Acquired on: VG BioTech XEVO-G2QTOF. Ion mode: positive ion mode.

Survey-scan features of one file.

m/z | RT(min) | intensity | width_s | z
111.020 | 10.73 | 6.0e3 | 98 | -
112.018 | 10.74 | 2.8e3 | 64 | -
139.987 | 10.74 | 8.9e2 | 6 | -
224.164 | 10.89 | 8.9e2 | 3 | -
249.258 | 10.90 | 7.9e2 | 5 | -
267.268 | 10.93 | 7.2e3 | 7 | 1
377.325 | 10.93 | 8.3e2 | 3 | -
110.019 | 10.93 | 8.2e2 | 4 | -
284.266 | 10.93 | 9.8e2 | 3 | -
149.023 | 10.93 | 7.9e2 | 5 | -
284.265 | 10.96 | 1.1e3 | 2 | -
284.269 | 10.96 | 1.2e3 | 1 | -
149.023 | 10.97 | 9.9e2 | 7 | 1
283.263 | 10.98 | 6.4e3 | 8 | -
281.248 | 11.01 | 1.7e3 | 12 | -
171.149 | 11.04 | 9.7e2 | 9 | -
128.106 | 11.04 | 8.0e2 | 2 | -
338.341 | 11.04 | 7.0e3 | 4 | 1
356.352 | 11.05 | 9.4e2 | 2 | -
256.263 | 11.07 | 4.8e3 | 2 | -
270.279 | 11.07 | 2.7e3 | 3 | 1
267.268 | 11.08 | 1.7e3 | 3 | -
190.957 | 11.09 | 4.3e3 | 108 | -
621.271 | 11.10 | 8.6e3 | 2 | 1
620.264 | 11.10 | 3.8e3 | 3 | -
147.931 | 11.11 | 3.9e3 | 109 | -
283.267 | 11.11 | 1.1e3 | 2 | 1
85.076 | 11.11 | 1.5e3 | 22 | -
282.279 | 11.11 | 3.5e3 | 2 | 1
338.346 | 11.12 | 8.4e2 | 1 | 1
188.957 | 11.13 | 4.2e3 | 108 | -
144.982 | 11.13 | 1.9e3 | 20 | -
282.223 | 11.13 | 8.2e2 | 1 | -
102.127 | 11.13 | 7.7e2 | 3 | -
149.930 | 11.14 | 3.6e3 | 109 | -
282.221 | 11.14 | 7.5e2 | 2 | -
283.263 | 11.14 | 9.9e2 | 3 | -
146.980 | 11.16 | 9.4e2 | 10 | -
240.159 | 11.17 | 8.3e2 | 3 | -
171.148 | 11.17 | 8.5e2 | 8 | -
594.278 | 11.18 | 3.3e3 | 1 | -
592.255 | 11.18 | 7.6e2 | 1 | -
593.276 | 11.18 | 1.0e4 | 2 | 1
592.277 | 11.19 | 1.8e3 | 1 | -
224.164 | 11.19 | 4.2e3 | 25 | -
101.071 | 11.19 | 3.4e3 | 37 | -
271.274 | 11.20 | 4.5e3 | 3 | 1
240.159 | 11.23 | 8.3e2 | 3 | -
422.306 | 11.28 | 1.1e3 | 1 | -
338.341 | 11.29 | 4.7e3 | 4 | 1
422.302 | 11.29 | 1.5e3 | 2 | -
153.137 | 11.29 | 8.1e2 | 5 | -
384.347 | 11.30 | 1.3e3 | 2 | 1
128.106 | 11.33 | 1.7e3 | 23 | -
104.107 | 11.33 | 8.7e2 | 11 | -
422.303 | 11.33 | 9.0e2 | 2 | 1
645.248 | 11.40 | 2.3e3 | 4 | 1
607.292 | 11.40 | 2.1e4 | 4 | 1
606.284 | 11.41 | 2.8e3 | 2 | -
607.291 | 11.46 | 1.5e3 | 1 | -
281.295 | 11.49 | 3.6e3 | 4 | 1
429.240 | 11.49 | 3.6e3 | 4 | -
391.284 | 11.50 | 4.1e3 | 3 | 1
149.023 | 11.50 | 1.7e3 | 3 | -
430.245 | 11.50 | 1.0e3 | 3 | -
245.115 | 11.52 | 7.7e2 | 5 | -
853.573 | 11.53 | 1.0e3 | 1 | -
765.517 | 11.53 | 7.6e2 | 1 | -
765.506 | 11.54 | 9.4e2 | 1 | 1
809.541 | 11.55 | 1.3e3 | 6 | -
765.514 | 11.56 | 1.6e3 | 1 | -
721.486 | 11.57 | 1.5e3 | 5 | -
765.514 | 11.57 | 1.3e3 | 5 | -
634.433 | 11.58 | 7.5e2 | 1 | -
589.407 | 11.59 | 1.5e3 | 5 | 1
124.086 | 11.59 | 7.7e2 | 7 | -
677.461 | 11.59 | 1.6e3 | 2 | -
545.380 | 11.59 | 1.2e3 | 3 | -
633.435 | 11.60 | 1.7e3 | 5 | -
501.356 | 11.60 | 9.7e2 | 4 | -
785.458 | 11.60 | 7.8e2 | 3 | -
545.387 | 11.61 | 1.2e3 | 1 | -
677.470 | 11.65 | 8.1e2 | 1 | -
224.170 | 11.65 | 8.7e2 | 1 | -
457.271 | 11.73 | 7.8e2 | 3 | -
419.315 | 11.74 | 7.9e2 | 6 | -
102.127 | 11.78 | 9.8e2 | 13 | -
245.115 | 11.78 | 9.2e2 | 12 | -
349.177 | 11.82 | 7.9e2 | 1 | -
85.076 | 11.87 | 1.4e3 | 26 | -
813.489 | 11.87 | 9.2e2 | 2 | 1
338.342 | 11.89 | 2.4e4 | 3 | 1
245.118 | 11.90 | 8.6e2 | 1 | -
321.315 | 11.90 | 8.2e2 | 2 | -
245.115 | 11.91 | 8.9e2 | 9 | 1
749.514 | 11.99 | 7.8e2 | 3 | -
102.127 | 11.99 | 9.8e2 | 8 | -
793.541 | 12.00 | 7.8e2 | 4 | -
224.164 | 12.01 | 1.2e3 | 3 | -
245.112 | 12.06 | 8.6e2 | 2 | -
153.138 | 12.09 | 8.8e2 | 4 | -
427.373 | 12.11 | 9.3e2 | 1 | -
465.333 | 12.12 | 2.8e3 | 3 | -
427.379 | 12.12 | 9.1e2 | 4 | -
466.336 | 12.13 | 9.4e2 | 4 | -
465.332 | 12.15 | 2.0e3 | 2 | -
245.115 | 12.16 | 8.4e2 | 4 | -
465.334 | 12.19 | 1.3e3 | 2 | -
245.115 | 12.30 | 1.0e3 | 5 | -
128.107 | 12.31 | 9.0e2 | 2 | -
224.165 | 12.31 | 1.4e3 | 7 | -
224.160 | 12.38 | 1.1e3 | 1 | -
224.168 | 12.41 | 1.0e3 | 1 | 1
234.964 | 12.42 | 7.6e2 | 2 | -
245.115 | 12.43 | 8.6e2 | 7 | -
234.964 | 12.44 | 7.7e2 | 5 | -
557.096 | 12.45 | 1.5e3 | 4 | 1
557.090 | 12.51 | 9.6e2 | 1 | -
557.090 | 12.56 | 8.3e2 | 1 | -
245.115 | 12.56 | 8.1e2 | 4 | -
144.982 | 12.56 | 2.0e3 | 5 | 1
153.138 | 12.58 | 1.0e3 | 5 | -
130.159 | 12.58 | 7.8e2 | 3 | -
102.127 | 12.59 | 2.1e3 | 7 | -
146.980 | 12.59 | 9.8e2 | 4 | -
254.154 | 12.60 | 7.7e2 | 3 | -
224.164 | 12.61 | 1.9e3 | 11 | -
104.107 | 12.63 | 9.4e2 | 5 | -
245.115 | 12.67 | 8.1e2 | 4 | -
128.107 | 12.70 | 1.7e3 | 8 | -
85.076 | 12.72 | 1.1e3 | 2 | -
124.086 | 12.74 | 8.9e2 | 7 | -
85.076 | 12.77 | 1.2e3 | 3 | -
284.910 | 12.77 | 2.0e3 | 0 | -
251.140 | 12.77 | 1.4e3 | 0 | -
144.985 | 12.77 | 1.1e3 | 1 | -
184.985 | 12.77 | 6.5e4 | 1 | 1
141.983 | 12.77 | 6.2e3 | 0 | -
142.122 | 12.77 | 5.4e3 | 2 | 1
151.035 | 12.77 | 5.2e3 | 1 | -
365.107 | 12.77 | 3.8e3 | 1 | 1
188.978 | 12.77 | 3.2e3 | 0 | -
176.092 | 12.77 | 2.2e3 | 1 | 1
354.932 | 12.77 | 1.6e3 | 1 | 1
110.008 | 12.77 | 1.2e3 | 1 | -
152.036 | 12.77 | 1.1e3 | 1 | -
125.971 | 12.77 | 9.4e2 | 1 | -
153.032 | 12.77 | 8.7e2 | 1 | -
182.021 | 12.77 | 8.0e2 | 0 | -
140.995 | 12.78 | 1.8e4 | 1 | -
381.079 | 12.78 | 1.6e4 | 1 | 1
139.987 | 12.78 | 1.5e4 | 1 | -
143.958 | 12.78 | 7.9e3 | 1 | -
223.988 | 12.78 | 7.2e3 | 1 | 1
90.506 | 12.78 | 7.1e3 | 1 | -
142.990 | 12.78 | 6.5e3 | 1 | -
106.086 | 12.78 | 3.5e3 | 1 | -
113.016 | 12.78 | 3.2e3 | 1 | -
94.045 | 12.78 | 2.1e3 | 1 | -
160.096 | 12.78 | 2.0e3 | 1 | 1
178.990 | 12.78 | 1.2e3 | 2 | -
182.962 | 12.78 | 3.9e3 | 1 | -
163.038 | 12.78 | 1.2e3 | 1 | -
445.049 | 12.79 | 1.8e3 | 1 | 1
148.059 | 12.79 | 1.1e3 | 2 | -
220.538 | 12.79 | 8.3e2 | 1 | -
313.907 | 12.79 | 1.1e3 | 2 | -
203.563 | 12.79 | 7.8e2 | 1 | -
137.964 | 12.79 | 8.2e2 | 2 | -
110.008 | 12.79 | 1.1e3 | 1 | -
195.994 | 12.79 | 1.6e3 | 3 | -
181.988 | 12.79 | 1.0e3 | 2 | -
143.958 | 12.80 | 4.8e3 | 2 | 1
131.533 | 12.80 | 1.8e3 | 2 | -
130.049 | 12.80 | 1.6e3 | 2 | -
291.889 | 12.80 | 1.3e3 | 1 | 1
111.020 | 12.80 | 4.9e4 | 3 | -
112.518 | 12.80 | 3.5e3 | 2 | -
142.990 | 12.80 | 3.4e3 | 2 | -
182.985 | 12.80 | 2.2e3 | 2 | -
115.964 | 12.80 | 1.4e3 | 3 | -
141.959 | 12.80 | 1.2e3 | 2 | -
167.012 | 12.80 | 9.1e2 | 2 | -
113.016 | 12.80 | 3.8e3 | 2 | -
185.987 | 12.80 | 2.2e3 | 2 | -
187.982 | 12.80 | 1.5e3 | 2 | -
141.957 | 12.80 | 1.2e3 | 2 | -
114.016 | 12.80 | 1.1e3 | 2 | -
112.017 | 12.80 | 2.1e4 | 3 | -
158.985 | 12.80 | 1.1e3 | 2 | -
89.506 | 12.80 | 1.0e3 | 1 | -
90.506 | 12.80 | 8.7e3 | 2 | -
111.521 | 12.80 | 6.1e3 | 3 | -
156.990 | 12.80 | 2.3e3 | 3 | -
201.975 | 12.80 | 1.6e3 | 2 | -
154.965 | 12.80 | 8.3e2 | 3 | -
109.521 | 12.80 | 7.7e2 | 2 | -
91.504 | 12.80 | 3.7e3 | 2 | -
174.957 | 12.80 | 1.0e3 | 2 | -
102.033 | 12.81 | 7.5e2 | 2 | -
158.958 | 12.82 | 8.4e2 | 1 | -
174.955 | 12.82 | 7.6e2 | 1 | -
165.982 | 12.87 | 9.6e2 | 5 | 1
126.971 | 12.88 | 1.3e3 | 4 | -
182.958 | 12.88 | 1.4e3 | 1 | -
167.997 | 12.88 | 7.6e2 | 2 | -
174.953 | 12.89 | 1.0e3 | 1 | -
172.956 | 12.89 | 9.3e2 | 1 | -
256.916 | 12.92 | 7.7e2 | 3 | 1
282.913 | 12.92 | 1.5e3 | 1 | -
282.910 | 12.93 | 1.6e3 | 3 | 1
126.971 | 12.93 | 9.1e2 | 6 | -
165.982 | 12.93 | 7.5e2 | 3 | -
254.914 | 12.94 | 1.0e3 | 3 | -
241.883 | 12.94 | 1.9e3 | 4 | -
169.972 | 12.97 | 1.2e3 | 1 | -
110.020 | 12.97 | 5.3e3 | 10 | -
184.985 | 12.98 | 1.1e3 | 8 | -
110.520 | 12.98 | 8.3e2 | 5 | -
154.990 | 12.98 | 2.3e3 | 9 | -
89.506 | 13.01 | 1.6e3 | 11 | -
169.977 | 13.01 | 1.4e3 | 5 | -
182.985 | 13.02 | 4.0e3 | 20 | -
186.954 | 13.02 | 8.7e2 | 3 | -
169.965 | 13.06 | 8.6e2 | 1 | -
113.963 | 13.07 | 2.6e3 | 16 | -
169.972 | 13.07 | 1.3e3 | 1 | -
154.966 | 13.08 | 7.5e2 | 3 | -
186.957 | 13.11 | 1.6e3 | 8 | 1
169.964 | 13.11 | 8.5e2 | 1 | -
169.975 | 13.12 | 1.2e3 | 6 | -
171.992 | 13.15 | 1.2e3 | 12 | -
186.951 | 13.16 | 8.0e2 | 1 | -
130.966 | 13.21 | 3.1e3 | 31 | -
154.991 | 13.21 | 8.1e2 | 1 | -
158.961 | 13.21 | 6.8e3 | 33 | -
169.976 | 13.21 | 7.5e2 | 4 | -
128.950 | 13.22 | 1.5e3 | 35 | -
186.956 | 13.29 | 2.0e3 | 21 | -
159.964 | 13.36 | 7.9e2 | 2 | 1
184.985 | 13.39 | 8.8e2 | 2 | -
159.964 | 13.42 | 7.9e2 | 1 | -
159.967 | 13.50 | 1.0e3 | 10 | -
186.954 | 13.53 | 1.2e3 | 1 | -
135.943 | 13.54 | 1.1e3 | 1 | -
186.957 | 13.54 | 1.0e3 | 1 | -
186.956 | 13.55 | 1.3e3 | 3 | -
143.959 | 13.61 | 7.5e2 | 1 | -
186.952 | 13.63 | 8.8e2 | 1 | -
163.940 | 13.66 | 8.6e2 | 2 | -
113.963 | 13.69 | 1.4e3 | 20 | 1
159.968 | 13.70 | 9.4e2 | 16 | -
141.958 | 13.71 | 8.1e3 | 76 | -
182.985 | 13.72 | 9.2e2 | 14 | -
186.956 | 13.73 | 1.0e3 | 6 | -
146.937 | 13.81 | 7.8e2 | 5 | -
130.965 | 13.88 | 9.0e2 | 4 | -
118.942 | 13.89 | 2.1e3 | 33 | -
182.984 | 13.92 | 8.4e2 | 5 | -
159.966 | 13.95 | 7.8e2 | 1 | -
159.968 | 13.98 | 8.7e2 | 10 | -
186.959 | 14.07 | 8.7e2 | 1 | -
163.942 | 14.08 | 7.6e2 | 1 | -
186.955 | 14.10 | 8.6e2 | 3 | -
186.956 | 14.20 | 1.0e3 | 5 | -
113.963 | 14.22 | 8.7e2 | 8 | -
186.958 | 14.29 | 8.7e2 | 1 | -
186.956 | 14.39 | 1.2e3 | 17 | -
135.945 | 14.42 | 1.6e3 | 38 | -
163.940 | 14.42 | 9.4e2 | 5 | -
186.955 | 14.43 | 8.7e2 | 1 | -
163.940 | 14.48 | 8.5e2 | 14 | -
186.956 | 14.57 | 9.9e2 | 8 | -
113.963 | 14.61 | 8.6e2 | 2 | -
128.950 | 14.62 | 9.7e2 | 21 | -
186.959 | 14.66 | 9.5e2 | 2 | -
186.955 | 14.68 | 9.9e2 | 10 | -
186.956 | 14.94 | 1.2e3 | 4 | -
